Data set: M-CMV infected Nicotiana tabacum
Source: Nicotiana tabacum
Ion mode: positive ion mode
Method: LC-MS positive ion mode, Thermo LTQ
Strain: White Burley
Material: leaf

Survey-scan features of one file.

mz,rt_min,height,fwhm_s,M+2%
144.1,1.83,3.1e4,3,-
177.2,1.83,1.2e4,2,-
201.0,1.84,2.6e4,4,-
627.5,1.84,2.3e4,2,-
464.4,1.84,1.2e4,2,-
536.2,1.84,1.1e4,5,-
374.2,1.85,4.7e4,2,-
187.1,1.85,1.8e4,21,-
322.4,1.86,1.9e4,2,-
282.2,1.87,4.0e4,2,-
389.4,1.87,3.0e4,2,-
337.3,1.87,1.4e4,2,-
303.2,1.88,3.7e4,1,-
485.6,1.88,3.2e4,2,-
521.1,1.88,2.1e4,2,-
298.2,1.88,2.1e4,2,-
382.4,1.88,1.6e4,2,-
248.2,1.88,1.4e4,3,-
246.2,1.89,2.1e4,3,-
305.2,1.89,2.1e4,3,-
451.2,1.89,2.1e4,1,-
450.2,1.89,1.6e4,3,-
454.2,1.89,1.2e4,2,-
257.1,1.89,1.2e4,5,-
313.3,1.89,1.0e4,4,-
446.2,1.89,1.0e4,2,-
343.2,1.89,4.9e4,2,-
452.1,1.89,3.4e4,2,-
194.2,1.89,3.0e4,2,-
197.0,1.89,3.0e4,30,-
82.8,1.89,2.7e4,3,-
342.2,1.89,1.7e4,1,-
744.3,1.89,1.5e4,1,-
743.4,1.89,1.3e4,2,-
193.4,1.89,1.3e4,2,-
370.3,1.89,1.1e4,1,-
627.6,1.90,1.3e4,2,-
388.4,1.90,5.7e4,2,-
339.1,1.90,3.4e4,2,22
337.1,1.90,2.8e4,2,-
